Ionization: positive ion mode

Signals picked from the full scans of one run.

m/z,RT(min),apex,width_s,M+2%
593.591,15.57,2.1e1,4,-
586.542,15.57,1.4e1,5,-
167.993,15.57,1.1e1,6,-
718.709,15.57,1.0e1,8,-
538.529,15.58,3.7e1,2,-
622.632,15.58,3.6e1,5,-
580.586,15.58,3.4e1,3,-
589.560,15.58,2.5e1,2,-
103.961,15.58,1.9e1,8,-
532.498,15.58,1.7e1,6,-
494.809,15.58,1.6e1,6,-
615.554,15.58,1.3e1,5,-
654.353,15.58,1.1e1,5,-
550.538,15.59,3.9e1,6,-
115.967,15.59,3.8e1,9,-
596.617,15.59,2.8e1,4,-
650.657,15.59,2.6e1,6,-
147.941,15.59,1.6e1,5,-
111.628,15.59,9.1e0,5,-
470.460,15.59,7.1e0,3,-
604.579,15.60,4.0e1,6,-
634.617,15.60,3.0e1,8,-
114.016,15.60,2.2e1,14,-
102.129,15.60,2.1e1,5,-
103.956,15.60,1.9e1,9,-
540.541,15.61,3.4e1,8,-
546.500,15.61,2.4e1,5,-
512.515,15.61,2.4e1,10,-
156.990,15.61,1.1e1,8,-
149.021,15.61,8.4e0,4,-
443.347,15.61,8.1e0,6,-
643.551,15.61,7.3e0,4,-
564.540,15.62,4.3e1,6,-
538.541,15.62,3.7e1,4,-
453.785,15.62,2.5e1,3,-
632.606,15.62,2.3e1,9,-
555.559,15.62,1.9e1,6,-
609.642,15.62,1.3e1,4,-
513.533,15.62,1.1e1,3,-
542.463,15.62,9.1e0,8,-
681.681,15.62,7.1e0,4,-
284.917,15.63,3.4e1,10,-
648.644,15.63,3.0e1,13,-
621.609,15.63,1.5e1,4,-
554.563,15.64,3.9e1,4,-
562.535,15.64,3.9e1,7,-
590.563,15.64,3.4e1,4,-
636.648,15.64,2.8e1,5,-
591.559,15.64,2.3e1,12,-
494.476,15.64,2.1e1,4,-
569.599,15.64,1.4e1,5,-
167.984,15.64,1.0e1,4,-
172.980,15.64,7.1e0,7,-
124.973,15.64,5.4e0,5,-
633.613,15.64,2.6e1,2,-
182.194,15.64,1.9e1,5,-
241.884,15.64,1.8e1,6,-
680.717,15.64,1.0e1,4,-
165.992,15.65,2.7e1,6,-
142.992,15.65,2.4e1,7,-
534.506,15.65,2.3e1,4,-
100.957,15.65,1.3e1,8,-
661.649,15.65,1.0e1,5,-
524.510,15.66,3.4e1,2,-
146.981,15.66,3.1e1,6,-
528.545,15.66,1.4e1,7,-
112.087,15.66,1.1e1,10,-
708.692,15.66,8.0e0,4,-
620.608,15.67,3.3e1,3,-
638.648,15.67,2.6e1,5,-
508.479,15.67,1.7e1,4,-
113.516,15.67,1.2e1,7,-
512.525,15.69,2.3e1,4,-
484.404,15.69,1.2e1,5,-
137.970,15.69,1.0e1,6,-
634.616,15.69,3.1e1,4,-
627.669,15.69,6.1e0,3,-
145.961,15.70,3.6e1,4,-
245.883,15.70,2.8e1,5,-
170.097,15.70,1.5e1,9,-
647.624,15.70,1.4e1,11,-
631.585,15.70,1.4e1,4,-
256.911,15.70,9.1e0,4,-
590.556,15.71,3.7e1,6,-
610.634,15.71,2.8e1,6,-
532.492,15.71,2.2e1,4,-
102.507,15.71,7.1e0,5,-
315.189,15.71,5.1e0,5,-
284.911,15.72,3.0e1,8,-
841.526,15.72,2.9e1,6,-
534.496,15.72,2.8e1,4,-
928.252,15.72,1.6e1,5,-
685.646,15.72,8.1e0,3,-
662.645,15.73,2.3e1,8,-
138.980,15.73,1.8e1,6,-
576.545,15.74,3.3e1,9,-
620.616,15.74,3.3e1,9,-
680.667,15.74,1.8e1,6,-
708.712,15.74,1.1e1,3,-
550.533,15.75,4.1e1,5,-
660.646,15.75,2.8e1,7,-
567.569,15.75,2.3e1,10,-
649.641,15.75,2.1e1,6,-
614.551,15.75,2.1e1,3,-
100.962,15.75,1.3e1,5,-
656.620,15.75,1.3e1,5,-
125.973,15.75,6.1e0,4,-
623.621,15.75,2.3e1,7,-
603.562,15.75,1.9e1,5,-
715.209,15.75,1.9e1,6,-
103.958,15.76,1.7e1,4,-
664.673,15.77,2.9e1,5,-
245.889,15.77,2.6e1,4,-
688.673,15.77,1.7e1,11,-
157.083,15.78,1.1e1,3,-
101.963,15.78,9.1e0,4,-
449.351,15.78,5.1e0,7,-
618.603,15.79,3.5e1,5,-
524.512,15.79,3.4e1,4,-
619.591,15.79,1.6e1,8,-
597.621,15.79,1.3e1,6,-
355.284,15.79,8.9e0,6,-
510.500,15.80,3.2e1,10,-
397.217,15.80,2.6e1,3,-
927.220,15.80,2.1e1,6,-
136.023,15.80,1.5e1,4,-
506.467,15.80,1.4e1,4,-
527.538,15.80,1.3e1,3,-
673.637,15.80,1.2e1,5,-
302.902,15.80,9.1e0,5,-
154.972,15.80,8.9e0,5,-
544.464,15.80,8.1e0,4,-
608.605,15.80,4.3e1,15,-
115.965,15.80,2.2e1,12,-
541.546,15.80,1.9e1,12,-
668.577,15.80,1.6e1,3,-
583.612,15.80,1.5e1,5,-
112.092,15.80,1.4e1,3,-
584.490,15.80,9.1e0,5,-
740.718,15.80,8.1e0,5,-
456.449,15.80,7.1e0,6,-
112.517,15.81,4.0e1,19,-
554.565,15.81,4.0e1,5,-
616.589,15.81,3.8e1,4,-
145.959,15.81,3.1e1,8,-
548.525,15.81,2.8e1,6,-
508.492,15.81,2.5e1,7,-
593.586,15.81,2.4e1,5,-
595.588,15.81,2.0e1,8,-
525.536,15.82,1.4e1,4,-
114.015,15.82,1.3e1,10,-
286.906,15.82,1.3e1,6,-
100.957,15.82,1.1e1,5,-
590.570,15.83,3.9e1,12,-
606.605,15.83,3.6e1,8,-
596.616,15.83,2.4e1,5,-
142.990,15.83,2.3e1,16,-
716.711,15.83,1.1e1,4,-
245.882,15.84,2.8e1,5,-
551.534,15.84,2.4e1,5,-
109.516,15.84,1.0e1,4,-
142.095,15.84,7.0e0,4,-
582.595,15.85,3.8e1,6,-
146.985,15.85,3.0e1,12,-
728.697,15.85,1.4e1,5,-
500.526,15.86,1.3e1,4,-
494.816,15.86,1.2e1,7,-
604.572,15.86,4.3e1,2,-
536.514,15.86,3.4e1,8,-
637.641,15.86,1.9e1,4,-
542.571,15.86,1.6e1,4,-
928.229,15.86,1.5e1,5,-
551.543,15.87,2.0e1,3,-
496.492,15.87,1.7e1,3,-
284.911,15.88,2.7e1,5,-
101.010,15.88,1.4e1,6,-
157.088,15.88,9.1e0,3,-
566.558,15.89,4.0e1,6,-
579.572,15.89,2.3e1,14,-
654.591,15.89,1.7e1,4,-
102.095,15.89,1.1e1,3,-
618.595,15.90,4.2e1,8,-
141.959,15.90,4.1e1,13,-
638.641,15.90,2.9e1,5,-
646.636,15.90,2.6e1,6,-
595.601,15.90,2.0e1,3,-
550.537,15.91,4.2e1,18,-
622.629,15.91,3.3e1,13,-
630.594,15.91,3.2e1,9,-
286.913,15.91,1.3e1,3,-
495.474,15.91,8.1e0,5,-
588.546,15.91,3.6e1,5,-
562.538,15.91,3.0e1,6,-
582.585,15.91,3.0e1,7,-
110.018,15.91,2.5e1,12,-
660.641,15.91,2.5e1,8,-
607.597,15.91,2.0e1,10,-
672.655,15.91,1.8e1,5,-
688.673,15.91,1.7e1,6,-
341.906,15.91,9.1e0,5,-
536.524,15.92,3.6e1,4,-
574.533,15.92,2.4e1,2,-
586.528,15.92,2.1e1,7,-
621.613,15.92,2.0e1,3,-
165.992,15.92,1.7e1,3,-
608.610,15.93,4.2e1,4,-
526.531,15.93,3.1e1,8,-
565.545,15.93,2.5e1,5,-
244.888,15.93,1.6e1,6,-
171.154,15.93,9.1e0,5,-
590.563,15.94,3.7e1,9,-
406.332,15.94,3.4e1,3,-
636.646,15.94,3.2e1,6,-
616.579,15.94,2.9e1,5,-
656.611,15.94,1.6e1,3,-
654.561,15.94,1.1e1,5,-
606.590,15.95,4.3e1,10,-
658.619,15.95,2.3e1,5,-
145.955,15.95,2.3e1,4,-
670.631,15.95,2.1e1,3,-
663.642,15.95,2.0e1,8,-
539.525,15.95,1.8e1,8,-
661.626,15.95,1.6e1,4,-
511.504,15.95,1.6e1,4,-
113.520,15.95,9.1e0,4,-
223.993,15.96,3.3e1,6,-
624.633,15.96,2.7e1,5,-
535.498,15.96,1.8e1,6,-
569.576,15.96,1.8e1,6,-
149.024,15.96,1.0e1,5,-
575.401,15.96,8.1e0,5,-
588.557,15.97,2.5e1,5,-
215.127,15.97,1.8e1,12,-
651.649,15.97,1.8e1,3,-
690.670,15.97,1.6e1,4,-
115.970,15.97,1.2e1,4,-
146.984,15.97,4.2e1,10,-
563.539,15.97,2.5e1,5,-
551.528,15.97,2.3e1,4,-
684.643,15.97,1.5e1,8,-
598.630,15.97,1.3e1,4,-
507.441,15.97,9.1e0,5,-
102.133,15.98,1.6e1,5,-
170.097,15.98,1.5e1,4,-
484.476,15.98,1.3e1,5,-
241.890,15.98,1.1e1,5,-
555.447,15.98,7.1e0,4,-
313.905,15.98,6.1e0,4,-
621.625,15.99,2.1e1,3,-
570.588,15.99,1.8e1,5,-
927.254,15.99,1.6e1,3,-
101.011,15.99,1.2e1,4,-
664.466,15.99,7.1e0,7,-
618.433,15.99,6.1e0,5,-
634.616,16.00,3.2e1,4,-
522.494,16.00,2.5e1,6,-
228.199,16.00,1.8e1,5,-
542.561,16.00,1.2e1,4,-
136.027,16.00,1.1e1,4,-
171.149,16.00,1.1e1,5,-
352.315,16.00,8.7e0,4,-
576.544,16.01,4.1e1,9,-
648.639,16.01,3.9e1,9,-
591.572,16.01,1.9e1,5,-
612.630,16.01,1.7e1,3,-
112.088,16.01,1.2e1,4,-
245.887,16.02,2.0e1,5,-
453.788,16.02,2.0e1,4,-
639.660,16.02,1.9e1,7,-
115.966,16.02,1.4e1,6,-
466.435,16.02,9.1e0,5,-
619.603,16.02,3.4e1,6,-
650.658,16.02,3.4e1,6,-
593.589,16.02,2.6e1,3,-
666.673,16.02,2.3e1,6,-
698.666,16.02,2.0e1,4,-
635.648,16.02,2.0e1,5,-
547.497,16.02,1.5e1,7,-
114.019,16.02,1.1e1,11,-
393.314,16.02,1.0e1,4,-
594.590,16.03,3.7e1,3,-
540.542,16.03,3.5e1,9,-
110.021,16.03,1.9e1,10,-
617.594,16.03,1.6e1,5,-
545.498,16.03,9.1e0,5,-
563.529,16.04,3.0e1,6,-
511.495,16.04,1.2e1,7,-
147.940,16.04,1.2e1,8,-
575.388,16.04,6.1e0,5,-
618.596,16.05,4.1e1,8,-
600.536,16.05,2.4e1,6,-
510.508,16.05,2.3e1,4,-
603.555,16.05,2.1e1,3,-
575.408,16.05,1.2e1,4,-
223.990,16.06,3.1e1,10,-
508.483,16.06,2.5e1,5,-
658.615,16.06,2.2e1,7,-
630.587,16.06,2.1e1,4,-
101.962,16.06,6.1e0,3,-
604.582,16.07,4.3e1,23,-
620.601,16.07,3.8e1,6,-
524.516,16.07,2.6e1,14,-
494.815,16.07,9.1e0,6,-
616.578,16.08,2.9e1,6,-
560.523,16.08,2.3e1,8,-
182.189,16.08,2.0e1,4,-
509.464,16.08,1.3e1,4,-
513.519,16.08,1.0e1,4,-
284.910,16.08,1.9e1,6,-
647.623,16.08,1.8e1,6,-
575.533,16.08,1.8e1,4,-
633.598,16.08,1.7e1,5,-
406.324,16.09,2.8e1,4,-
339.337,16.09,1.8e1,3,-
498.506,16.09,1.8e1,4,-
587.521,16.09,1.6e1,8,-
686.648,16.09,1.6e1,10,-
694.701,16.09,1.2e1,5,-
470.491,16.09,1.0e1,4,-
580.575,16.10,4.3e1,6,-
605.592,16.10,2.8e1,7,-
642.602,16.10,1.7e1,4,-
112.089,16.10,1.2e1,5,-
124.091,16.10,1.1e1,5,-
637.310,16.10,8.1e0,3,-
526.523,16.11,2.8e1,9,-
273.169,16.11,2.7e1,7,-
512.515,16.11,2.1e1,5,-
672.640,16.11,1.9e1,4,-
569.598,16.11,1.6e1,5,-
706.723,16.11,1.6e1,5,-
138.981,16.11,1.4e1,4,-
384.348,16.11,1.2e1,4,-
474.394,16.11,5.1e0,4,-
607.588,16.12,2.4e1,6,-
496.487,16.12,2.1e1,5,-
645.617,16.12,1.8e1,7,-
599.524,16.12,1.6e1,5,-
102.082,16.12,1.4e1,4,-
612.649,16.12,1.1e1,5,-
101.508,16.12,1.0e1,13,-
514.536,16.12,1.0e1,5,-
574.529,16.13,2.4e1,6,-
186.980,16.13,2.2e1,4,-
101.008,16.13,1.2e1,9,-
713.686,16.13,1.1e1,4,-
142.102,16.13,6.1e0,6,-
113.016,16.13,2.4e1,11,-
688.666,16.13,2.2e1,7,-
110.019,16.13,1.8e1,19,-
649.659,16.13,1.4e1,3,-
149.933,16.13,7.8e0,5,-
602.571,16.14,2.9e1,6,-
565.551,16.14,2.8e1,9,-
609.605,16.14,2.7e1,8,-
553.559,16.14,2.4e1,5,-
539.527,16.14,2.1e1,8,-
663.646,16.14,1.6e1,10,-
590.564,16.15,4.2e1,16,-
582.595,16.15,3.7e1,17,-
548.524,16.15,2.7e1,6,-
656.621,16.15,2.1e1,4,-
594.590,16.16,4.3e1,7,-
618.589,16.16,3.3e1,14,-
634.622,16.16,3.3e1,6,-
654.609,16.16,1.7e1,5,-
217.103,16.16,1.5e1,4,-
484.485,16.16,1.2e1,5,-
143.963,16.17,4.2e1,7,-
664.663,16.17,2.7e1,7,-
644.611,16.17,2.4e1,6,-
542.549,16.17,1.6e1,6,-
714.665,16.17,1.1e1,6,-
519.465,16.17,1.1e1,3,-
687.661,16.17,1.0e1,5,-
581.588,16.19,3.3e1,5,-
100.014,16.19,2.1e1,7,-
498.490,16.19,2.0e1,4,-
689.662,16.19,1.9e1,2,-
693.689,16.19,1.2e1,5,-
188.973,16.19,6.1e0,4,-
522.502,16.19,2.6e1,10,-
526.532,16.20,2.9e1,5,-
339.349,16.20,2.2e1,6,-
496.477,16.20,2.0e1,6,-
637.649,16.20,1.7e1,5,-
680.703,16.20,1.3e1,5,-
693.701,16.20,6.1e0,5,-
576.558,16.21,3.3e1,5,-
145.960,16.21,2.0e1,6,-
628.573,16.21,1.9e1,4,-
547.503,16.21,1.7e1,5,-
102.091,16.21,1.5e1,6,-
241.890,16.21,1.1e1,4,-
186.982,16.22,2.1e1,9,-
487.378,16.22,1.3e1,4,-
571.494,16.22,1.3e1,3,-
573.530,16.22,7.1e0,4,-
142.104,16.23,1.5e1,3,-
716.710,16.23,9.1e0,5,-
